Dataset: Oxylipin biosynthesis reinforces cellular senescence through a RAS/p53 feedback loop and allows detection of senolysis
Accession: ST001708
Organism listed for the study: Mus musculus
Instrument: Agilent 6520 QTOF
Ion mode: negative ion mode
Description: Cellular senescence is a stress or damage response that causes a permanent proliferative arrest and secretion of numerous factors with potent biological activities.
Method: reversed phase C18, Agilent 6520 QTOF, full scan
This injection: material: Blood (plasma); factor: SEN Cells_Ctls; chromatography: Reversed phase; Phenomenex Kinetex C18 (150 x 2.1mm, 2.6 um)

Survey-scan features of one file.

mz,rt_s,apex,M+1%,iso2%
556.002,820,1.3e3,-,-
111.044,820,1.1e3,-,-
125.060,820,1.1e3,-,-
365.122,820,9.7e2,-,-
141.052,821,1.2e3,-,-
309.170,822,2.0e3,-,-
501.199,822,1.2e3,-,-
487.192,822,1.1e3,-,-
116.973,823,9.1e2,-,-
95.050,823,7.6e2,-,-
271.137,825,1.3e3,-,-
223.132,825,8.3e2,-,-
635.260,825,7.6e2,-,-
315.149,828,1.2e3,-,-
216.935,831,1.4e3,-,-
680.036,831,1.1e3,-,-
329.169,831,8.6e2,-,-
129.055,833,1.0e3,-,-
172.941,833,9.5e2,-,-
375.180,834,1.2e3,-,-
445.193,834,1.1e3,-,-
429.155,834,9.1e2,-,-
321.206,836,1.9e3,29,-
429.149,836,1.0e3,-,-
442.237,837,1.6e3,37,-
200.121,837,1.1e3,-,-
169.159,841,9.8e2,-,-
1055.953,842,1.5e3,34,-
249.964,843,1.2e3,-,-
121.030,847,8.8e2,-,-
141.049,848,8.6e2,-,-
1037.000,852,8.4e2,-,-
207.137,854,9.5e2,-,-
277.180,854,9.5e2,-,-
218.933,855,9.4e2,-,-
603.267,855,8.4e2,-,-
841.968,856,9.4e2,-,-
335.221,858,1.9e3,27,-
207.139,858,1.2e3,-,-
186.101,858,1.2e3,-,-
396.247,859,2.0e3,-,-
417.322,861,1.3e3,-,-
615.269,861,8.8e2,-,-
220.107,865,1.6e3,-,-
494.967,867,2.0e3,-,-
965.999,867,1.1e3,-,-
467.259,867,9.7e2,-,-
680.036,867,8.9e2,-,-
179.141,868,1.2e3,-,-
85.030,868,7.9e2,-,-
109.065,869,1.1e3,-,-
221.154,869,8.3e2,-,-
417.318,870,1.3e3,-,-
291.161,870,1.0e3,-,-
617.271,870,8.2e2,-,-
141.090,871,1.2e3,-,-
279.057,872,1.2e3,-,-
153.092,872,7.9e2,-,-
212.137,873,9.5e2,-,-
393.227,874,1.9e3,-,-
177.093,875,1.1e3,-,-
139.040,875,9.5e2,-,-
223.134,876,1.8e3,-,-
417.027,876,1.2e3,-,-
615.264,876,1.1e3,-,-
620.167,876,9.1e2,-,-
355.207,876,8.0e2,-,-
141.052,877,1.0e3,-,-
196.144,877,1.0e3,-,-
172.941,877,7.6e2,-,-
285.031,879,9.8e2,-,-
167.143,880,2.1e3,-,-
213.147,880,1.4e3,-,-
197.150,880,8.4e2,-,-
111.080,881,1.7e3,-,-
93.034,881,9.7e2,-,-
75.009,881,7.7e2,-,-
375.108,882,8.2e2,-,-
101.002,885,1.5e3,-,-
158.127,886,1.7e3,-,-
385.186,887,1.1e3,-,-
193.157,888,1.1e3,-,-
176.988,888,9.5e2,-,-
139.107,888,8.0e2,-,-
186.103,889,1.3e3,-,-
215.154,889,1.3e3,-,-
143.106,889,1.0e3,-,-
446.201,892,1.2e3,-,-
299.166,893,1.6e3,-,-
125.095,897,1.1e3,-,-
171.137,898,1.8e3,-,-
216.935,898,1.1e3,-,-
417.318,898,1.1e3,-,-
619.266,898,9.7e2,-,-
141.089,899,8.9e2,-,-
1122.018,899,7.9e2,-,-
155.070,900,1.1e3,-,-
449.176,901,2.1e3,-,-
213.148,901,1.9e3,-,-
285.031,901,8.7e2,-,-
609.276,901,8.2e2,-,-
753.342,901,7.6e2,-,-
401.123,902,1.0e3,-,-
92.928,903,7.7e2,-,-
459.203,904,1.4e3,-,-
721.341,904,8.9e2,-,-
737.344,904,8.6e2,-,-
194.082,905,1.1e3,-,-
145.051,905,1.0e3,-,-
353.200,907,1.7e3,-,-
645.283,907,1.0e3,-,-
741.349,907,9.7e2,-,-
129.056,909,2.2e3,-,-
343.184,909,1.4e3,-,-
153.091,909,1.3e3,-,-
394.374,909,1.1e3,-,-
127.074,909,1.0e3,-,-
480.971,909,8.9e2,-,-
99.009,909,8.2e2,-,-
123.080,909,8.1e2,-,-
587.274,910,1.4e3,-,-
627.297,910,1.2e3,-,-
1036.994,910,9.7e2,-,-
415.200,910,9.5e2,-,-
241.171,910,9.3e2,-,-
777.367,910,8.1e2,-,-
139.075,911,1.4e3,-,-
139.109,911,1.1e3,-,-
243.152,912,1.1e3,-,-
655.330,913,1.1e3,-,-
575.271,913,8.9e2,-,-
659.291,913,7.9e2,-,-
465.355,914,1.1e3,-,-
341.218,914,1.1e3,-,-
95.050,914,9.0e2,-,-
1055.953,915,1.3e3,-,-
243.146,915,9.3e2,-,-
258.180,916,2.3e3,-,-
622.168,916,1.2e3,-,-
225.147,916,8.7e2,-,-
263.165,917,2.0e3,-,-
331.187,917,7.7e2,-,-
169.085,918,1.0e3,-,-
137.095,918,8.6e2,-,-
331.190,919,1.7e3,-,-
403.184,919,1.2e3,-,-
717.340,919,1.2e3,-,-
673.326,919,1.1e3,-,-
498.914,919,9.7e2,-,-
311.163,919,8.7e2,-,-
727.339,919,8.1e2,-,-
1036.998,919,7.8e2,-,-
156.960,921,1.6e3,-,-
134.975,921,1.3e3,-,-
82.961,921,1.3e3,-,-
317.211,922,1.6e3,29,-
457.152,922,1.4e3,-,-
555.282,922,1.3e3,-,-
417.321,922,1.1e3,-,-
703.341,922,9.9e2,-,-
729.338,922,9.2e2,-,-
313.183,923,1.9e3,-,-
335.222,923,1.8e3,-,-
311.171,923,1.4e3,-,-
194.084,924,7.7e2,-,-
216.934,925,1.2e3,-,-
311.974,925,1.1e3,-,-
83.013,927,1.5e3,-,-
287.200,927,1.2e3,-,-
407.261,928,8.8e2,-,-
275.166,928,8.3e2,-,-
93.033,929,8.9e2,-,-
268.954,930,1.1e3,-,-
89.024,932,8.2e2,-,-
413.199,934,2.3e3,-,-
171.135,934,1.8e3,-,-
362.941,934,1.6e3,-,-
275.164,934,1.4e3,-,-
293.176,934,1.3e3,-,-
965.999,934,1.1e3,-,-
737.344,934,8.2e2,-,-
127.073,936,9.3e2,-,-
475.224,937,1.3e3,-,-
218.933,940,1.2e3,-,-
216.936,940,1.1e3,-,-
345.205,940,1.0e3,-,-
983.013,940,1.0e3,-,-
655.315,940,8.8e2,-,-
312.171,940,8.0e2,-,-
125.059,941,8.4e2,-,-
91.022,942,1.1e3,-,-
267.195,944,1.2e3,-,-
313.178,944,8.6e2,-,-
197.963,945,1.8e3,-,-
205.158,945,8.6e2,-,-
747.333,946,8.6e2,-,-
669.171,946,8.4e2,-,-
170.943,947,1.6e3,-,-
153.090,947,1.0e3,-,-
145.051,948,9.3e2,-,-
